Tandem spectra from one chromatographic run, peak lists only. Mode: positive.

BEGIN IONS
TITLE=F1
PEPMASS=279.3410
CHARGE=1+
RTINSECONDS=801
149.1229 561
191.0882 25
201.1441 142
205.1509 275
219.1323 999
223.2817 21
237.9041 21
256.8982 35
END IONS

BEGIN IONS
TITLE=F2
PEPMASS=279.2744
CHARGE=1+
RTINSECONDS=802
149.1043 947
173.1794 35
201.1037 278
205.0872 341
205.2388 59
219.0871 999
251.1481 79
END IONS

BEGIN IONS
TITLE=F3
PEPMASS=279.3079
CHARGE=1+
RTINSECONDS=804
149.1370 693
173.1796 24
201.1255 110
205.1059 494
219.0852 999
END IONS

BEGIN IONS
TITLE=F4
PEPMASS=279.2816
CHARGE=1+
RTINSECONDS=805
149.1026 478
201.1401 249
205.1745 202
219.1374 999
236.2734 37
251.0235 21
END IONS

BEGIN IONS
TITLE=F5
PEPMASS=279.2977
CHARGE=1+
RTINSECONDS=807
149.1034 648
191.0233 21
201.0615 132
201.2368 30
205.1575 219
207.2105 33
219.1270 999
223.2069 25
255.9920 27
END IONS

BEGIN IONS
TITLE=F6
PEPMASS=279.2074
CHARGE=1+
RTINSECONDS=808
149.1205 999
167.2102 22
173.1482 31
201.1490 210
205.1438 238
219.1506 939
237.9608 33
243.1170 24
256.8424 77
258.1484 20
END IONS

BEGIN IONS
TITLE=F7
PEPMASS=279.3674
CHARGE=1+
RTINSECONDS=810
149.1165 661
201.1501 60
205.1411 326
219.1060 999
222.9974 34
261.2509 120
END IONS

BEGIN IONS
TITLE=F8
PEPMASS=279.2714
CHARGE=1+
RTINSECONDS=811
149.1382 776
167.1157 43
177.2101 21
201.1600 212
205.1488 241
215.1170 21
217.1795 28
219.1324 999
223.2732 22
261.2107 63
END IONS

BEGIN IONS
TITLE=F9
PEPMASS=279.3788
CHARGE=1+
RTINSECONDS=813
149.1501 526
201.0978 54
205.1146 226
219.1102 999
250.9293 33
END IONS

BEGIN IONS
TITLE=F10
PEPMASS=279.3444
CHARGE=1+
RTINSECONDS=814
149.1318 708
175.2106 43
191.0656 40
201.1589 85
204.9017 75
205.1521 224
219.1654 999
END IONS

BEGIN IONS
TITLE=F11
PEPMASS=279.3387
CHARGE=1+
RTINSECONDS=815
149.1191 999
201.1185 108
205.1364 266
219.0974 724
234.2418 24
237.0856 31
251.0232 28
END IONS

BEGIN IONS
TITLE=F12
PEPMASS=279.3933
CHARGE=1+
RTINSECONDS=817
149.1306 557
163.1483 29
201.1650 176
205.1584 375
219.1099 999
223.0314 55
223.2220 26
END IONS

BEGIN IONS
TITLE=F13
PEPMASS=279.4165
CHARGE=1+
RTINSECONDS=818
149.1211 984
167.0234 39
189.1632 22
201.0307 192
201.2438 58
205.1651 141
219.1163 999
223.0854 28
223.2713 25
233.0857 25
261.2426 24
END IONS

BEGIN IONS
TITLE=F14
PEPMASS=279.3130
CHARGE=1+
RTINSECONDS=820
149.1219 559
167.1602 28
173.1978 30
201.1444 199
205.1255 301
219.1465 999
243.1793 24
261.3299 50
262.0234 23
END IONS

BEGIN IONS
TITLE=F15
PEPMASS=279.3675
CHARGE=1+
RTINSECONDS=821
149.1232 774
191.1792 27
201.1227 109
205.1428 446
219.1141 999
223.1796 59
233.0233 80
END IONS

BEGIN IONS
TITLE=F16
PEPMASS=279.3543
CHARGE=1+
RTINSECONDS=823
149.1295 748
150.0546 108
201.1019 62
205.1483 351
219.1162 999
220.1702 33
254.9922 33
261.2914 56
END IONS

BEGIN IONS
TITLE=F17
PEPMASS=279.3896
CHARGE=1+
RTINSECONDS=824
149.1189 595
201.1472 139
205.1330 265
219.1432 999
237.0546 22
242.1794 26
263.2108 37
END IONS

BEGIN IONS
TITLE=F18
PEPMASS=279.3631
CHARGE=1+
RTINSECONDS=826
149.0947 999
191.1484 25
201.1440 170
205.1581 383
219.1362 881
243.1165 27
END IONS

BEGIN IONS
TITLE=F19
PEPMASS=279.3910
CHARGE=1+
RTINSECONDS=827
149.0849 385
201.1690 76
205.1586 338
219.1209 999
END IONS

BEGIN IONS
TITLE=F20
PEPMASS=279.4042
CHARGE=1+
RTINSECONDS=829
149.1162 718
201.0842 134
205.1627 177
219.1357 999
220.2420 68
223.1683 52
END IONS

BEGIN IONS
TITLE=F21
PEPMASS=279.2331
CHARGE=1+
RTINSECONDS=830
149.1631 726
201.0753 357
204.8255 95
205.1543 410
219.1307 999
261.1169 51
END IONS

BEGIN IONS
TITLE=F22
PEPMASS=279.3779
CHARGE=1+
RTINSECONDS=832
149.1707 783
201.1109 50
204.2476 30
205.1252 411
219.1333 999
236.9296 20
243.2603 46
251.8665 31
END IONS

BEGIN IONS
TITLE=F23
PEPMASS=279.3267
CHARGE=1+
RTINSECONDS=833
149.0846 681
201.0861 221
204.9021 113
205.2011 309
215.2422 31
219.1402 999
261.0832 28
261.2800 22
262.2729 22
END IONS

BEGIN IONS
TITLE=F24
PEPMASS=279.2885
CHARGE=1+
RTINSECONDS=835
149.0925 780
191.0545 29
201.0770 237
205.0242 207
205.2001 102
219.1460 999
223.1266 53
238.0859 45
261.2548 27
END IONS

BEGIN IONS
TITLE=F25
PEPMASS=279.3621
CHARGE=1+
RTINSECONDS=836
149.1401 460
194.1483 76
201.1536 147
205.1070 374
219.1268 999
258.0232 53
END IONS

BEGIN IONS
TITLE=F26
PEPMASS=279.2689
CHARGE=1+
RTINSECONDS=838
121.1170 46
149.1273 999
191.1024 106
201.1347 185
204.8419 32
205.1436 301
219.1513 999
221.1486 21
223.2045 172
238.0231 25
END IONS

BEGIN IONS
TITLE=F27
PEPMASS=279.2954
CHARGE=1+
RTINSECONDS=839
149.1024 637
201.1092 132
205.1148 337
219.1460 999
261.2528 95
END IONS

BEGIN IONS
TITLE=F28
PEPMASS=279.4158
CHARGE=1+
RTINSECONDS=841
149.0988 511
175.2107 41
177.9603 27
191.1170 81
201.1232 108
205.1420 516
219.1240 999
223.1791 30
242.2732 20
243.1601 79
END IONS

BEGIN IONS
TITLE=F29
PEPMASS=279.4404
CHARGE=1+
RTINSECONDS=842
149.1393 856
191.1441 29
201.1630 244
204.9445 286
205.1855 280
219.1697 999
223.2420 32
233.2415 34
256.1165 22
END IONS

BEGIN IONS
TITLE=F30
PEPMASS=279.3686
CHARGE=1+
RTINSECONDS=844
149.0841 844
201.1175 350
204.0545 29
204.2478 43
205.1324 249
219.1362 999
242.2088 20
255.9919 59
END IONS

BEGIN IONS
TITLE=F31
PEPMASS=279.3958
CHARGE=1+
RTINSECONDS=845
149.1463 629
167.1790 28
201.1381 143
205.1489 207
219.1551 999
223.0861 43
261.1484 56
263.2421 47
END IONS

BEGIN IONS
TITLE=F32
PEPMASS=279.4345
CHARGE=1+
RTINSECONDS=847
149.1290 719
167.1792 24
201.1334 274
205.1426 269
219.1445 999
END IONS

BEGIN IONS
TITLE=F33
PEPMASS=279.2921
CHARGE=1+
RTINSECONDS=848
149.1250 491
191.0545 41
201.1248 240
205.0839 482
219.0985 999
223.1794 30
261.2073 42
END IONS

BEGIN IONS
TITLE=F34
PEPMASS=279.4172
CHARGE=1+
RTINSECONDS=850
149.1385 386
191.1148 31
201.0909 197
205.1190 275
205.2122 41
219.1563 999
223.1171 50
233.2733 57
250.9922 30
261.1483 34
END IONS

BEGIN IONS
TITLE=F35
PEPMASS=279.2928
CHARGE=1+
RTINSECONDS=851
149.1042 691
201.1423 126
205.1712 114
219.1022 999
223.0231 32
237.1169 38
257.2128 22
END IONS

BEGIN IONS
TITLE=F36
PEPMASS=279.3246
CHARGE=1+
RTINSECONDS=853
149.1193 580
169.2102 21
201.1249 123
205.1070 376
219.1292 999
260.3224 73
END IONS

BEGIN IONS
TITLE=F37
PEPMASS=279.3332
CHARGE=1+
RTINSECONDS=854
149.1281 376
201.1036 140
203.2418 38
205.1529 255
219.1337 999
223.2420 21
236.8998 23
END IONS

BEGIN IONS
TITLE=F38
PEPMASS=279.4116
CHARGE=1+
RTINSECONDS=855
149.1551 491
171.9556 21
201.1554 227
205.1472 190
219.1390 999
END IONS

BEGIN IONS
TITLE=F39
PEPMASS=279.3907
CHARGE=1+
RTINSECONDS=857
149.1211 563
191.1602 61
201.1432 187
205.0822 247
219.1417 999
223.1558 61
237.8676 29
END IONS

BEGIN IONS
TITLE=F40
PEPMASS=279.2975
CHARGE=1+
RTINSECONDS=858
149.1406 471
153.1171 39
187.2420 30
197.1793 35
201.1016 198
205.1500 199
219.1362 999
223.1478 119
261.1589 40
END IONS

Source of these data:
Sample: run type: blank; method: positive mode, ion trap
Title: C.lacinia e T. diversifolia
Accession: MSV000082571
